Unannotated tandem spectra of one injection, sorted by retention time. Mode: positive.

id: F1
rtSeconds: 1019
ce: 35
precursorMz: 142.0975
mz_array: [56.0724, 82.1107, 85.8819, 97.9902, 99.9679, 114.1286, 124.0976, 125.1515, 132.9444]
intensity_array: [10, 4, 4, 100, 11, 12, 54, 20, 4]

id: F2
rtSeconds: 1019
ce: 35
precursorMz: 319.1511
mz_array: [259.1240, 277.1715, 284.1362, 301.1345, 302.0958]
intensity_array: [3, 100, 74, 17, 18]

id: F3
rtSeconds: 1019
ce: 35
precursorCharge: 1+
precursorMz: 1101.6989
mz_array: [485.1861, 486.3094, 487.3600, 504.2469, 607.1731, 608.2524, 647.2079, 647.8277, 648.4395, 665.2581, 666.2393, 779.4549, 835.4135, 858.4885, 874.4373, 892.1121, 893.2562, 971.5426, 989.3730, 1043.4197, 1044.4077, 1084.4985]
intensity_array: [12, 13, 3, 4, 6, 5, 18, 6, 22, 54, 100, 2, 3, 3, 4, 4, 7, 9, 6, 4, 28, 33]

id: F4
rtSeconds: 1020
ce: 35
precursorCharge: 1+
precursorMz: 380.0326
mz_array: [311.9201]
intensity_array: [100]

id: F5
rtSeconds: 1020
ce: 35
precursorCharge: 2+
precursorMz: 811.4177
mz_array: [308.2310, 665.7102, 666.3852, 680.2508, 681.0173, 722.7911, 723.6279, 727.7433, 728.3751, 736.7676, 737.5659, 788.5054, 793.3170, 794.0418, 995.3465, 1065.4509, 1066.5144, 1164.6270, 1165.5262, 1166.3953, 1221.4490, 1222.5833]
intensity_array: [4, 5, 16, 51, 19, 17, 4, 4, 5, 100, 39, 25, 4, 8, 4, 4, 7, 14, 20, 7, 4, 8]

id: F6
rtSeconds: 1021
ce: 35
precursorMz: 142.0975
mz_array: [60.0717, 71.9761, 82.1189, 83.0814, 98.0234, 114.0664, 124.0783, 125.0991, 129.8710]
intensity_array: [14, 3, 4, 6, 57, 21, 100, 14, 5]

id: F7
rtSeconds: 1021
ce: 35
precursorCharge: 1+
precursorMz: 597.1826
mz_array: [339.0247, 385.2237, 405.1910, 429.0943, 434.4922, 441.1003, 447.1884, 459.0550, 477.0458, 483.1814, 507.0793, 513.0813, 525.0961, 542.5421, 543.1977, 561.0966, 578.8109]
intensity_array: [2, 2, 2, 4, 3, 8, 6, 100, 20, 12, 3, 6, 44, 4, 12, 100, 32]

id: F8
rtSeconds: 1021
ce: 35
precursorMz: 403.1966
mz_array: [146.8080, 211.8073, 235.2085, 241.0809, 244.1321, 264.0811, 269.0073, 271.0834, 289.1040, 298.3710, 301.1494, 308.8406, 310.9785, 315.9818, 333.1172, 335.0789, 341.2785, 345.1263, 347.9686, 359.0186, 376.3633, 383.3024]
intensity_array: [14, 12, 12, 55, 12, 12, 11, 25, 34, 16, 29, 30, 13, 17, 99, 100, 18, 25, 11, 35, 14, 32]

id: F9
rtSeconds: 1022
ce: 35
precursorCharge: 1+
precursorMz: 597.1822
mz_array: [339.1150, 423.1353, 429.0561, 440.9650, 447.2397, 459.1316, 476.8996, 483.1238, 507.0417, 512.9822, 525.0422, 543.0243, 561.0969, 578.2620, 578.9399]
intensity_array: [2, 2, 4, 5, 4, 96, 16, 11, 2, 8, 57, 22, 100, 5, 28]

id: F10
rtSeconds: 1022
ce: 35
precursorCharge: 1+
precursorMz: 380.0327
mz_array: [311.9325]
intensity_array: [100]

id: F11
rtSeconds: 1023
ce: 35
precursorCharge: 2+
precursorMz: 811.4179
mz_array: [308.3607, 666.1776, 666.9943, 680.2336, 680.9548, 722.7719, 723.5416, 728.1108, 736.7758, 737.4784, 788.4857, 793.3334, 793.9932, 801.9523, 995.5618, 1065.5474, 1066.5051, 1164.5955, 1165.5443, 1166.5859, 1221.5454, 1222.4460]
intensity_array: [3, 12, 4, 48, 14, 13, 5, 7, 100, 32, 24, 8, 7, 2, 4, 5, 6, 12, 19, 6, 3, 8]

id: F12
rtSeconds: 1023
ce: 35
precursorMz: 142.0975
mz_array: [98.1248, 111.9995, 114.1491, 124.1447, 125.0273]
intensity_array: [77, 2, 8, 100, 12]

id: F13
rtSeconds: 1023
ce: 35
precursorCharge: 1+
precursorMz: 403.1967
mz_array: [202.1436, 216.2318, 234.9245, 241.0930, 244.2480, 267.2661, 271.1993, 282.9973, 288.0488, 316.2871, 328.3440, 333.1265, 338.2010, 343.3303, 353.7082, 355.2942, 359.0754, 360.2835, 368.2280, 373.2523, 383.2583, 384.9410]
intensity_array: [6, 8, 12, 41, 11, 21, 24, 27, 20, 9, 25, 49, 10, 15, 16, 9, 100, 13, 6, 12, 7, 62]

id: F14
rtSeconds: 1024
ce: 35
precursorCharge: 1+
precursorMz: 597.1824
mz_array: [339.1957, 423.1494, 429.2380, 441.1338, 447.0320, 459.0698, 476.9130, 483.1392, 506.9603, 513.1066, 525.0464, 542.4391, 543.1157, 560.9979, 578.2794, 578.9755]
intensity_array: [3, 2, 2, 5, 3, 95, 20, 13, 3, 7, 52, 2, 24, 100, 4, 27]

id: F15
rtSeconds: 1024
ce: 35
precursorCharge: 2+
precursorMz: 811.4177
mz_array: [308.2885, 666.1765, 666.9299, 680.2415, 680.9127, 722.4772, 723.1170, 728.1713, 736.4418, 737.0464, 737.9433, 788.4783, 793.6105, 995.5156, 1065.5089, 1066.4688, 1164.5964, 1165.5952, 1166.6155, 1221.4485, 1222.4913, 1223.5829]
intensity_array: [3, 13, 2, 42, 12, 4, 14, 4, 17, 100, 3, 18, 11, 3, 5, 7, 9, 15, 4, 3, 7, 3]

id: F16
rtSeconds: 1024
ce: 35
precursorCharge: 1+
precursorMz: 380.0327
mz_array: [311.9194]
intensity_array: [100]

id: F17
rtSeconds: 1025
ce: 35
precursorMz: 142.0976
mz_array: [71.1015, 97.0920, 98.0780, 99.1062, 114.1420, 124.1260, 125.1400]
intensity_array: [2, 3, 65, 2, 16, 100, 11]

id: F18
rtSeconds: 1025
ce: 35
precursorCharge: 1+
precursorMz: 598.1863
mz_array: [404.3735, 440.9725, 442.1946, 458.9302, 460.1682, 477.6544, 478.2946, 483.9382, 487.0665, 507.8842, 513.8911, 525.5024, 526.1234, 544.1413, 562.0122, 566.3306, 579.8076]
intensity_array: [2, 2, 9, 17, 75, 10, 6, 9, 5, 7, 5, 6, 39, 13, 100, 3, 46]

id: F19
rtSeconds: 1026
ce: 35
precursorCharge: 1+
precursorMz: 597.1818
mz_array: [339.0629, 441.0886, 447.0795, 459.0630, 477.0359, 483.1898, 513.0234, 525.0142, 542.5332, 543.1801, 560.9669, 578.2487, 578.9865]
intensity_array: [4, 7, 5, 100, 16, 13, 8, 52, 3, 24, 98, 7, 30]

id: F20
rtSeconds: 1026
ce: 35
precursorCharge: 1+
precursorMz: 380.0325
mz_array: [311.9308]
intensity_array: [100]

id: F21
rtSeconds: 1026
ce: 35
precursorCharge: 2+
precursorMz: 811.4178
mz_array: [665.9232, 666.5325, 680.0209, 680.6281, 723.0353, 727.7767, 728.4625, 736.7657, 737.4754, 788.5184, 793.2094, 793.9774, 802.1087, 995.5413, 1065.3416, 1066.4702, 1164.4319, 1165.5541, 1166.6385, 1221.6000, 1222.5103, 1223.5376]
intensity_array: [5, 12, 21, 43, 19, 4, 4, 100, 33, 23, 4, 10, 4, 4, 4, 9, 8, 19, 6, 4, 7, 3]

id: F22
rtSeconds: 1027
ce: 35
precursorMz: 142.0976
mz_array: [96.0975, 97.0643, 98.1142, 113.9481, 124.0496, 125.0917, 132.8914]
intensity_array: [14, 4, 100, 13, 75, 23, 9]

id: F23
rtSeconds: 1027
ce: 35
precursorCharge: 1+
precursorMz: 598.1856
mz_array: [329.2997, 340.1605, 382.1501, 386.2170, 399.0934, 436.0947, 442.0941, 448.2853, 459.0115, 460.0723, 478.0422, 483.1331, 484.2896, 508.3524, 514.0319, 516.7094, 526.0545, 544.1544, 562.0110, 567.8184, 579.7809, 580.8696]
intensity_array: [4, 4, 6, 5, 4, 8, 7, 7, 28, 100, 19, 4, 11, 8, 11, 6, 87, 27, 86, 4, 50, 7]

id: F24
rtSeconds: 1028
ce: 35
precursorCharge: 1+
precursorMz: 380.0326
mz_array: [311.9169]
intensity_array: [100]

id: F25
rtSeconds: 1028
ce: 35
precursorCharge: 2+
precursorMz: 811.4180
mz_array: [308.2183, 665.6447, 666.5153, 680.3751, 681.3852, 722.9460, 727.8685, 736.9439, 738.0608, 788.5165, 793.6867, 802.1874, 995.4673, 1065.4227, 1066.4362, 1067.4438, 1164.4841, 1165.5117, 1166.5312, 1221.4982, 1222.5721]
intensity_array: [2, 3, 8, 49, 3, 13, 2, 100, 4, 20, 10, 3, 2, 4, 6, 3, 6, 15, 5, 3, 7]

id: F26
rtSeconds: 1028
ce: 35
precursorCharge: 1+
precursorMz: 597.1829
mz_array: [339.2257, 357.1106, 380.9141, 385.2849, 405.1111, 417.1484, 423.2479, 429.0586, 435.2122, 441.0711, 447.1802, 458.9816, 477.0856, 483.0688, 507.0797, 512.9935, 525.0893, 543.0342, 560.2889, 561.0786, 578.8292, 587.4539]
intensity_array: [3, 2, 3, 4, 3, 2, 2, 2, 3, 5, 6, 100, 21, 12, 4, 4, 51, 22, 2, 85, 34, 4]

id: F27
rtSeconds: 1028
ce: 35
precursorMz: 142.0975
mz_array: [98.0028, 101.0793, 114.1067, 124.1570, 125.0226, 133.0209]
intensity_array: [100, 6, 24, 41, 14, 8]

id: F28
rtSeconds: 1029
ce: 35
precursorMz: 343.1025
mz_array: [163.1266, 181.1448, 261.1892, 275.1393, 319.8848, 325.0010, 333.9553]
intensity_array: [33, 12, 3, 3, 3, 100, 9]

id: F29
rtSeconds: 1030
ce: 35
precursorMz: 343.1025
mz_array: [163.0073, 181.0332, 261.1450, 275.0730, 324.8978, 333.8862]
intensity_array: [36, 9, 3, 2, 100, 6]

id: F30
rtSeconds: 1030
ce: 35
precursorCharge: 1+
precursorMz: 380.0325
mz_array: [311.9246]
intensity_array: [100]

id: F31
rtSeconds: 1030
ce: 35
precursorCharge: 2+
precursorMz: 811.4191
mz_array: [666.1999, 666.9185, 680.2165, 680.9129, 722.8027, 723.6230, 728.0749, 736.7757, 737.4635, 788.5795, 793.5663, 794.3323, 801.9985, 994.3878, 1065.4741, 1066.4884, 1164.5505, 1165.5410, 1166.5243, 1221.5559, 1222.5718, 1223.4763]
intensity_array: [14, 5, 52, 18, 12, 7, 6, 100, 31, 28, 9, 5, 5, 4, 5, 7, 11, 20, 5, 3, 9, 3]

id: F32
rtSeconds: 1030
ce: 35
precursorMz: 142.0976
mz_array: [57.9892, 86.0777, 96.1276, 97.9558, 114.1136, 124.0776, 125.0933]
intensity_array: [2, 2, 10, 100, 18, 28, 9]

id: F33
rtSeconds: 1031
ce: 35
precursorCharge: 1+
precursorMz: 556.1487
mz_array: [273.1302, 284.1442, 393.9148, 434.4000, 435.0606]
intensity_array: [100, 5, 19, 4, 26]

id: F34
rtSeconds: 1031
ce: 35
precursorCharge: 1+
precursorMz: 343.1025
mz_array: [163.0433, 181.0873, 324.9634]
intensity_array: [37, 11, 100]

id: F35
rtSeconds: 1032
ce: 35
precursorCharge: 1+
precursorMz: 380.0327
mz_array: [311.9433]
intensity_array: [100]

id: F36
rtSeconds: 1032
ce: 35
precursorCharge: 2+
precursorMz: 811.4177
mz_array: [666.1298, 666.9467, 680.1826, 680.9370, 722.8866, 723.7041, 728.1197, 736.8230, 737.5439, 788.3021, 789.0792, 793.5469, 794.5745, 802.0943, 995.5215, 1065.5085, 1066.4642, 1164.4257, 1165.4932, 1166.5195, 1221.5669, 1222.5519]
intensity_array: [15, 4, 46, 15, 14, 4, 4, 100, 21, 13, 7, 11, 3, 5, 3, 5, 9, 6, 18, 6, 3, 8]

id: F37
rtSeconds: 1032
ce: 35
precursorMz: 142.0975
mz_array: [97.0136, 98.0112, 101.0620, 114.0627, 123.9928, 125.0171, 133.1395]
intensity_array: [5, 100, 4, 20, 37, 16, 4]

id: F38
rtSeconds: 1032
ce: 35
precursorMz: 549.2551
mz_array: [331.2662, 345.3439, 347.9415, 390.2229, 399.3503, 417.4324, 418.2358, 424.9169, 443.3529, 451.8461, 462.2104, 493.3058, 499.3719, 508.9173, 513.2301, 522.1696, 523.0427, 531.0936, 531.7794, 534.3758, 537.5706, 542.8271]
intensity_array: [13, 12, 13, 13, 13, 19, 16, 11, 15, 17, 26, 43, 21, 14, 26, 12, 21, 100, 29, 16, 27, 44]

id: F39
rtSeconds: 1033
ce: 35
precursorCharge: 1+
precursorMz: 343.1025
mz_array: [163.0677, 181.0555, 324.3927, 324.9984]
intensity_array: [41, 10, 15, 100]

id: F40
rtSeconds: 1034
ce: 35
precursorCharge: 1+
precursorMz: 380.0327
mz_array: [311.9819]
intensity_array: [100]

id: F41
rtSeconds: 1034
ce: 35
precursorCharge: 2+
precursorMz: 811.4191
mz_array: [666.1942, 666.9267, 680.3674, 681.4050, 722.8613, 723.6176, 727.8217, 728.4449, 736.9343, 737.9221, 788.3249, 788.9274, 793.6027, 802.0585, 1065.5972, 1066.5558, 1164.4384, 1165.5027, 1166.5128, 1221.5298, 1222.5403, 1223.5264]
intensity_array: [9, 3, 50, 2, 11, 5, 2, 4, 100, 5, 12, 6, 7, 5, 4, 5, 6, 15, 5, 3, 6, 3]

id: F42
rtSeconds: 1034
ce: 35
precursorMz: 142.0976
mz_array: [71.0793, 97.9686, 99.0696, 114.0645, 115.0170, 124.1111]
intensity_array: [3, 100, 5, 16, 4, 36]

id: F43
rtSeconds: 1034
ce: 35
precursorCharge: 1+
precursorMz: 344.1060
mz_array: [163.0893, 165.1289, 275.9824, 280.0281, 287.2304, 298.1942, 299.0864, 315.7178, 325.9737, 327.2361]
intensity_array: [2, 2, 18, 3, 3, 4, 7, 3, 15, 100]

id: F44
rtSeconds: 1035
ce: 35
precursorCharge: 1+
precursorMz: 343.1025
mz_array: [163.0596, 181.1052, 298.2733, 325.0232]
intensity_array: [38, 14, 3, 100]

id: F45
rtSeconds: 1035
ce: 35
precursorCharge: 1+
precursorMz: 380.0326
mz_array: [311.9319]
intensity_array: [100]

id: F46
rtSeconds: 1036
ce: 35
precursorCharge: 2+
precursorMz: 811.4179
mz_array: [666.2912, 666.9062, 680.2813, 681.0651, 722.9769, 728.0752, 736.9370, 737.9485, 788.3784, 789.1535, 793.4030, 794.0722, 802.1187, 995.6031, 1065.4017, 1066.5173, 1164.5104, 1165.5393, 1166.4814, 1221.3912, 1222.4908, 1223.5756]
intensity_array: [9, 3, 38, 9, 14, 3, 100, 5, 13, 5, 4, 5, 3, 3, 4, 6, 5, 17, 5, 3, 8, 2]

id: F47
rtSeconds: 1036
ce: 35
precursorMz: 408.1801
mz_array: [162.0933, 262.0092, 279.1288, 333.1293, 390.1703]
intensity_array: [13, 47, 100, 12, 3]

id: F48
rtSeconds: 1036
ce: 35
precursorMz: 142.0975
mz_array: [96.1263, 98.0136, 98.9342, 101.1338, 114.0276, 124.0334, 125.0860]
intensity_array: [5, 100, 2, 6, 40, 20, 9]

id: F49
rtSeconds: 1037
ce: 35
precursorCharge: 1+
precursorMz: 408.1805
mz_array: [162.0220, 261.9941, 279.1068, 333.2017, 390.2659]
intensity_array: [13, 47, 100, 13, 3]

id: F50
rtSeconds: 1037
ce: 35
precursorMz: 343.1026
mz_array: [163.1196, 181.0079, 198.8494, 212.2578, 256.9345, 273.9202, 275.0702, 298.1381, 305.2136, 320.1648, 324.3951, 325.1223, 326.2600, 334.0862]
intensity_array: [47, 24, 2, 3, 5, 4, 7, 4, 3, 2, 22, 100, 3, 6]

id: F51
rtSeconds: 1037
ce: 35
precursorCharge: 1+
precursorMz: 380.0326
mz_array: [311.9506]
intensity_array: [100]

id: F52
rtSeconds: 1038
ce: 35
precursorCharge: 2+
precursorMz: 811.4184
mz_array: [666.2172, 666.9773, 679.8986, 680.5344, 681.4196, 722.8565, 728.0411, 736.8068, 737.4576, 788.2751, 788.9291, 793.6060, 802.1078, 995.4482, 1065.4447, 1066.4708, 1164.4705, 1165.5447, 1166.5332, 1221.6578, 1222.5640, 1223.5361]
intensity_array: [12, 6, 15, 45, 4, 14, 5, 100, 29, 16, 6, 8, 4, 3, 4, 8, 9, 19, 6, 4, 7, 3]

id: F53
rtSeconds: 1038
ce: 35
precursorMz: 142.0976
mz_array: [73.9504, 83.0750, 96.0074, 97.9077, 100.0472, 107.0288, 114.1121, 115.0810, 124.0725, 125.1649, 128.1555]
intensity_array: [2, 6, 2, 100, 15, 8, 19, 6, 25, 18, 4]

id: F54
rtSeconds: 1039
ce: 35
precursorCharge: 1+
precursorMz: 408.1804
mz_array: [162.0758, 262.0706, 279.0536, 333.0992, 390.1743]
intensity_array: [12, 47, 100, 12, 3]

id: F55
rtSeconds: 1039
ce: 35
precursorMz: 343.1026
mz_array: [163.0475, 181.1456, 245.1965, 257.0639, 274.2496, 275.1222, 276.2959, 284.1490, 287.0433, 297.2511, 298.1990, 305.1097, 311.1448, 315.2513, 315.8833, 324.9790, 325.9877, 333.8044]
intensity_array: [25, 38, 3, 3, 5, 8, 4, 2, 3, 9, 3, 7, 5, 3, 2, 100, 2, 19]

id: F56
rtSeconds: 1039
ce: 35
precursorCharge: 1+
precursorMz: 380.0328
mz_array: [311.9059]
intensity_array: [100]

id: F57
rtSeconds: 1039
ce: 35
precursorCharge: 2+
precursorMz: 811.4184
mz_array: [439.1853, 666.2737, 667.0046, 680.2398, 680.9487, 722.8016, 723.5430, 727.7736, 728.5423, 736.9444, 737.9384, 788.5184, 793.6542, 794.4471, 802.1018, 1065.4613, 1066.5090, 1164.4491, 1165.5073, 1166.5481, 1222.5112, 1223.4733]
intensity_array: [2, 13, 3, 42, 8, 7, 3, 3, 5, 100, 7, 16, 8, 3, 3, 3, 4, 6, 13, 6, 6, 3]

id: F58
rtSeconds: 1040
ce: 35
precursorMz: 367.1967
mz_array: [161.1181, 264.2105, 276.9688, 289.0622, 291.2723, 313.2502, 318.7947, 320.8115, 324.3935, 331.3671, 349.1116, 350.0422, 351.7007]
intensity_array: [10, 9, 3, 3, 7, 2, 6, 4, 3, 13, 100, 7, 3]

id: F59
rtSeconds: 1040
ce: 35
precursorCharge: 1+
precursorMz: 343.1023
mz_array: [163.1614, 181.0556, 184.8905, 212.0886, 233.2669, 243.2239, 275.1774, 279.9420, 283.1621, 289.2211, 296.9382, 297.7117, 298.3305, 299.1955, 301.1761, 302.1967, 305.0836, 306.9905, 315.6645, 324.9792, 334.1762, 334.8651]
intensity_array: [34, 53, 3, 5, 3, 3, 11, 3, 4, 2, 12, 2, 8, 2, 5, 4, 7, 4, 19, 100, 4, 4]

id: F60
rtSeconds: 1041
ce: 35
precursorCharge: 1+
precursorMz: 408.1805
mz_array: [162.1059, 261.3044, 262.1769, 279.1274, 333.1058, 390.2585]
intensity_array: [11, 13, 37, 100, 12, 4]

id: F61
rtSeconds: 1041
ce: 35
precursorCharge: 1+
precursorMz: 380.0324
mz_array: [311.9433]
intensity_array: [100]

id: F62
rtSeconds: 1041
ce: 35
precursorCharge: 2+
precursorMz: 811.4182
mz_array: [308.1015, 666.1586, 666.9356, 680.2232, 680.9736, 722.8184, 723.5516, 728.1454, 736.7596, 737.4594, 788.3149, 788.9883, 793.9971, 802.0995, 995.5855, 1065.4744, 1066.4648, 1164.4622, 1165.5311, 1166.4484, 1221.4857, 1222.4783]
intensity_array: [3, 18, 3, 53, 16, 13, 5, 6, 100, 31, 14, 8, 5, 5, 3, 3, 8, 9, 18, 5, 3, 7]

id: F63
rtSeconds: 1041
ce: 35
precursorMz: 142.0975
mz_array: [98.0698, 110.1423, 114.0570, 124.1047, 125.0443, 133.0986]
intensity_array: [100, 6, 17, 38, 10, 4]

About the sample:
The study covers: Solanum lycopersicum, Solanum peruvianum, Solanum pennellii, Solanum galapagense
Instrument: LTQ-FT (Thermo Fisher Scientific)
Run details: tissue: fruit; organism: Solanum lycopersicum; cultivar: Furikoma
Title: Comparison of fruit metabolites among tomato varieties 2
